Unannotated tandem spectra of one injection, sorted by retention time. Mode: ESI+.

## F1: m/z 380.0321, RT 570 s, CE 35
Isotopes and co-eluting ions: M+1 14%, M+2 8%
mz <- c(311.9224)
h <- c(9999)

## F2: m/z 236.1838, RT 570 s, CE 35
mz <- c(166.1189, 87.1109, 86.0964)
h <- c(3029, 5615, 9999)

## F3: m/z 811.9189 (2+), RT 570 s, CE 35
mz <- c(1166.5366, 1165.5824, 794.0112, 788.9524, 737.6503, 736.7984, 728.2134, 723.3731, 680.9356, 680.1931)
h <- c(1454, 1299, 1295, 2391, 9999, 3989, 874, 1460, 5205, 2534)

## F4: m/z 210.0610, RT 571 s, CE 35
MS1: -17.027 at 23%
mz <- c(192.9687, 174.9549)
h <- c(9999, 544)

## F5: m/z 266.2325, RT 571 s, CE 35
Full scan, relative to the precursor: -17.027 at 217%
mz <- c(250.8003, 248.9906, 238.0285, 220.9527, 202.0494, 195.1523, 175.1290, 173.9986, 167.0939, 166.0787)
h <- c(513, 465, 9999, 509, 5322, 502, 609, 586, 528, 579)

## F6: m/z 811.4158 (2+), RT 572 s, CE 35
mz <- c(1165.4796, 1066.4274, 793.7034, 788.5110, 737.4568, 736.7686, 722.7421, 680.9662, 680.2261, 666.1232)
h <- c(1832, 909, 1180, 3108, 3554, 9999, 1240, 1180, 5063, 1409)

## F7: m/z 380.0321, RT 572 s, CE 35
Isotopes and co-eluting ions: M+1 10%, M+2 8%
mz <- c(311.9886)
h <- c(9999)

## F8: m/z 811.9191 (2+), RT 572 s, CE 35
mz <- c(1166.4938, 1165.5397, 794.4471, 788.9424, 737.4653, 736.6958, 723.2376, 681.0640, 680.3275, 666.7233)
h <- c(1276, 1099, 992, 2163, 9999, 2671, 1572, 3581, 3105, 1189)

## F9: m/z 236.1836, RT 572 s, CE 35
mz <- c(166.1776, 151.0614, 86.1131)
h <- c(3291, 369, 9999)

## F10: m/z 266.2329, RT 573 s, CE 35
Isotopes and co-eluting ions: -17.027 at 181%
mz <- c(251.0718, 249.2253, 248.0730, 239.0614, 238.0880, 224.9682, 202.0936, 166.9822, 166.1728, 138.0334)
h <- c(586, 558, 1187, 363, 9999, 367, 5419, 364, 503, 539)

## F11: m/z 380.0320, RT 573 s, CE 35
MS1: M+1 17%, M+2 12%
mz <- c(311.9532)
h <- c(9999)

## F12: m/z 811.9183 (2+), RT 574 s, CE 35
mz <- c(1166.5361, 1165.5087, 794.1863, 788.8594, 737.5411, 736.9052, 723.5184, 680.9544, 680.1907, 666.6680)
h <- c(2422, 1645, 1478, 2517, 9999, 7001, 1808, 6191, 3005, 1180)

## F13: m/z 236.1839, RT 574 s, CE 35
mz <- c(166.1426, 151.1255, 87.1053, 86.0954)
h <- c(3466, 397, 5624, 9999)

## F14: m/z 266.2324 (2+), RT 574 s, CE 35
mz <- c(251.0410, 249.1424, 247.9619, 239.0420, 237.9678, 202.0124, 195.0266, 173.9920, 167.0857, 166.1049)
h <- c(414, 745, 911, 771, 9999, 6386, 413, 1171, 542, 728)

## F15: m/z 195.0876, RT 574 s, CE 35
mz <- c(138.1184)
h <- c(9999)

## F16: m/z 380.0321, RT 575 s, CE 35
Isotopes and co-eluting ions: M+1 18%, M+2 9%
mz <- c(311.8967)
h <- c(9999)

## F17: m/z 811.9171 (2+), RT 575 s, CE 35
mz <- c(1223.5089, 1166.5718, 1165.5426, 794.2052, 788.7685, 737.5002, 736.7458, 723.1463, 680.5532, 666.9006)
h <- c(970, 1632, 1167, 1038, 1898, 9999, 4497, 1428, 6118, 1048)

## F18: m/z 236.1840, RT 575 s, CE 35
mz <- c(166.1822, 151.0895, 87.1173, 86.1037)
h <- c(3640, 343, 6161, 9999)

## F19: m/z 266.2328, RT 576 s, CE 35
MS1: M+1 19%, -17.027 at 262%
mz <- c(251.0180, 249.0231, 248.1128, 237.9443, 221.9502, 206.1861, 202.0471, 174.0642, 167.0346, 166.0362)
h <- c(652, 875, 758, 9999, 627, 604, 7685, 1313, 648, 2367)

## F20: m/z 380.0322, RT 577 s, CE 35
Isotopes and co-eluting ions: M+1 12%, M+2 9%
mz <- c(311.9252)
h <- c(9999)

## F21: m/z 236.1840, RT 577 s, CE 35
mz <- c(166.1703, 151.1888, 87.0943, 86.1056)
h <- c(3525, 333, 6161, 9999)

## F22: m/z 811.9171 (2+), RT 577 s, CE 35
mz <- c(1166.4513, 1165.4657, 789.2244, 737.9824, 737.3156, 736.6519, 723.3536, 680.5418, 667.0668, 666.3071)
h <- c(1732, 1412, 3220, 2754, 9999, 3693, 1324, 6640, 1277, 1205)

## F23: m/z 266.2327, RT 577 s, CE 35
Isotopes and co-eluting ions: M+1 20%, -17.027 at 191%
mz <- c(249.1406, 248.0583, 238.8247, 237.9870, 224.8999, 221.2127, 203.1105, 202.0239, 167.1051, 166.0573)
h <- c(1703, 1549, 560, 9999, 528, 443, 429, 4948, 699, 1792)

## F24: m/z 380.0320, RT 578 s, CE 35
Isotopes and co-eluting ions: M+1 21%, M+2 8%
mz <- c(311.9430)
h <- c(9999)

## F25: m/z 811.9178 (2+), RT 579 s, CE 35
mz <- c(1166.4724, 1165.5315, 794.4226, 789.0717, 737.4418, 736.6742, 723.4810, 680.9478, 680.2026, 667.0248)
h <- c(1224, 1002, 756, 2242, 9999, 2236, 1114, 3828, 1964, 1067)

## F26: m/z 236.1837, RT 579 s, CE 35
mz <- c(166.1198, 87.1240, 86.0922)
h <- c(3808, 5771, 9999)

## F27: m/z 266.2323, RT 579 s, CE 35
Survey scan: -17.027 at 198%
mz <- c(249.1862, 248.0462, 239.1120, 237.9938, 230.1901, 202.0931, 195.1177, 167.1289, 166.1592, 138.0401)
h <- c(1366, 663, 631, 9999, 453, 5244, 915, 997, 1012, 481)

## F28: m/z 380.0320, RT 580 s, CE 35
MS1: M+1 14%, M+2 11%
mz <- c(311.9715)
h <- c(9999)

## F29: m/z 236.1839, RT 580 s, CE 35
mz <- c(166.1103, 151.0678, 87.1207, 86.1045)
h <- c(3701, 305, 5995, 9999)

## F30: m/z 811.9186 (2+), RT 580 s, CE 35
mz <- c(1166.5354, 1165.4894, 794.1819, 789.0024, 737.4986, 736.7983, 723.4639, 681.4115, 680.6917, 666.6453)
h <- c(1490, 1341, 977, 2859, 9999, 5654, 1645, 1072, 5878, 1907)

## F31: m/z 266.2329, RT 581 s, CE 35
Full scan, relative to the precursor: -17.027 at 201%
mz <- c(251.0428, 249.1217, 247.9662, 238.0129, 202.0165, 195.2118, 174.0637, 167.0628, 166.1600, 119.0383)
h <- c(1107, 1642, 842, 9999, 5615, 944, 881, 626, 1693, 784)

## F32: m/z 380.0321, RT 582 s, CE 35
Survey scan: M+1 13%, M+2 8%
mz <- c(311.9449)
h <- c(9999)

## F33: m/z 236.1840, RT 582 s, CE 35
mz <- c(166.1073, 151.1712, 86.1204)
h <- c(3259, 420, 9999)

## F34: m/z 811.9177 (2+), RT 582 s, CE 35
mz <- c(1166.5315, 1165.4949, 788.9879, 737.9614, 737.3129, 736.6849, 723.5101, 680.8636, 680.1099, 667.0701)
h <- c(2442, 1582, 3886, 2854, 9999, 4585, 1610, 5600, 2462, 1427)

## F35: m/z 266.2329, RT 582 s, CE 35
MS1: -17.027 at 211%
mz <- c(248.0752, 237.9312, 203.0232, 202.0140, 195.1627, 175.0814, 174.1149, 167.1047, 166.1065, 119.0985)
h <- c(1288, 9999, 506, 4013, 529, 740, 579, 629, 683, 614)

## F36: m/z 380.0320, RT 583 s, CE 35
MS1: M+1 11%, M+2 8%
mz <- c(311.9287)
h <- c(9999)

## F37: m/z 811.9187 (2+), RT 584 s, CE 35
mz <- c(1166.5771, 794.0688, 789.4973, 788.7888, 737.4989, 736.7499, 723.4187, 680.8415, 680.1828, 666.9474)
h <- c(1784, 1363, 1136, 1676, 9999, 4611, 1170, 4765, 2856, 1233)

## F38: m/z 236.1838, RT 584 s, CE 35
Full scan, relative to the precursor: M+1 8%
mz <- c(166.1884, 151.1451, 87.1082, 86.0803)
h <- c(3340, 334, 5927, 9999)

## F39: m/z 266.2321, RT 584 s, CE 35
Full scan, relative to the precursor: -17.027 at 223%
mz <- c(249.2292, 248.1096, 239.1132, 237.9214, 222.9355, 203.2428, 202.0464, 174.0703, 167.1121, 166.1098)
h <- c(799, 956, 571, 9999, 401, 346, 7553, 1060, 865, 1333)

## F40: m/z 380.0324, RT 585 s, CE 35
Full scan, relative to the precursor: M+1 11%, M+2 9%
mz <- c(311.9783)
h <- c(9999)

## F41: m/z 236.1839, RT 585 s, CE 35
mz <- c(166.1221, 86.1032)
h <- c(3335, 9999)

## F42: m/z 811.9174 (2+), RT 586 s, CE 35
mz <- c(1166.5255, 1165.5831, 794.1948, 788.9742, 737.4626, 736.6357, 723.5234, 680.9590, 680.1581, 666.9908)
h <- c(1747, 1209, 1289, 2649, 9999, 3078, 1119, 4331, 2383, 998)

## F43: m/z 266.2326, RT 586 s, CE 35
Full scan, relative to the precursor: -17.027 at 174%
mz <- c(251.1196, 248.8826, 238.0048, 221.1248, 202.0023, 191.8846, 174.0255, 167.1168, 166.0382, 138.0157)
h <- c(771, 997, 9999, 352, 4853, 417, 937, 1055, 817, 551)

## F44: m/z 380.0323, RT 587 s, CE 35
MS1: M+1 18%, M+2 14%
mz <- c(311.8834)
h <- c(9999)

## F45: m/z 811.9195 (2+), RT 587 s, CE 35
mz <- c(1166.5167, 1165.5420, 794.1221, 789.0330, 737.4483, 736.6624, 723.2078, 680.8798, 680.2012, 666.6802)
h <- c(1606, 1258, 1231, 2866, 9999, 3669, 1360, 4919, 2047, 1640)

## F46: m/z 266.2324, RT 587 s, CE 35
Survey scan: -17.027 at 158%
mz <- c(251.1912, 249.2389, 248.1700, 238.0547, 222.9090, 203.2370, 202.1181, 195.0921, 174.0006, 166.1026)
h <- c(1225, 1726, 1295, 9999, 578, 536, 5092, 673, 972, 1041)

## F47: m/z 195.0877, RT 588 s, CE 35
mz <- c(177.2140, 138.1053)
h <- c(329, 9999)

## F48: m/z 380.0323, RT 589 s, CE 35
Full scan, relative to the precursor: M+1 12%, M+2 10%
mz <- c(311.9243)
h <- c(9999)

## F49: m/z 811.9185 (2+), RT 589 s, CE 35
mz <- c(1166.4683, 1165.4517, 789.0003, 737.5248, 736.8154, 723.5416, 680.9040, 680.1934, 666.9482, 666.1550)
h <- c(1942, 1171, 3298, 9999, 4719, 1787, 4917, 2573, 994, 997)

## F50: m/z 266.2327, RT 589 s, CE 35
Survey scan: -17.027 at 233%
mz <- c(251.0085, 249.0399, 238.0178, 203.1207, 202.0507, 195.1634, 191.2396, 174.0786, 167.1344, 166.0971)
h <- c(502, 522, 9999, 805, 4599, 655, 462, 815, 315, 1132)

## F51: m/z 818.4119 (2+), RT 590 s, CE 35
mz <- c(1165.6188, 1164.5400, 1065.4919, 786.5661, 778.1146, 736.5432, 722.4943, 680.3288, 679.7143, 666.0447)
h <- c(1850, 3942, 1390, 9999, 4077, 6801, 1504, 2309, 2644, 1736)

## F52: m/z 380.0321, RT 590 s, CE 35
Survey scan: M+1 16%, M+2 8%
mz <- c(311.9628)
h <- c(9999)

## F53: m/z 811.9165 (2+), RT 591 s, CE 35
mz <- c(1166.5708, 1165.5515, 794.1810, 788.8434, 737.9377, 737.1257, 723.6058, 680.5787, 666.9996, 666.3005)
h <- c(1368, 1276, 954, 2088, 2185, 9999, 1202, 6332, 835, 825)

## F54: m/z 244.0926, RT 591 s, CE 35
mz <- c(112.0829)
h <- c(9999)

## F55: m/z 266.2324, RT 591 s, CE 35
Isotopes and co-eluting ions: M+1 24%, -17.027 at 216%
mz <- c(251.1304, 249.0463, 248.0155, 238.0306, 202.9936, 202.0231, 174.1525, 167.1213, 166.0346, 119.1138)
h <- c(936, 2062, 934, 9999, 951, 5761, 841, 1042, 1202, 895)

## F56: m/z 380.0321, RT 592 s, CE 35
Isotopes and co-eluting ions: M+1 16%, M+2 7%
mz <- c(311.9558)
h <- c(9999)

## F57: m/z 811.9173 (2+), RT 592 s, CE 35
mz <- c(1166.5168, 1165.5863, 788.9816, 737.9679, 737.3446, 736.7384, 723.5297, 680.9256, 680.1334, 667.1701)
h <- c(2118, 1855, 4123, 2793, 9999, 5302, 2102, 6479, 2793, 1355)

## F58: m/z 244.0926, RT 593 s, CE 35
mz <- c(112.0885)
h <- c(9999)

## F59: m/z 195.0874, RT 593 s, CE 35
mz <- c(138.0340)
h <- c(9999)

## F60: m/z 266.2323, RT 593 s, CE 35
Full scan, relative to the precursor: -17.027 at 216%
mz <- c(251.1946, 249.1478, 248.2650, 239.1652, 238.0719, 201.9817, 173.9754, 167.1035, 166.0323, 138.1170)
h <- c(746, 789, 791, 703, 9999, 4912, 597, 697, 1378, 482)

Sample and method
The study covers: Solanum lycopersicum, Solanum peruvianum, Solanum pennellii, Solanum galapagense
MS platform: LTQ-FT (Thermo Fisher Scientific)
This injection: tissue: fruit; organism: Solanum peruvianum; cultivar: LA0372
Study: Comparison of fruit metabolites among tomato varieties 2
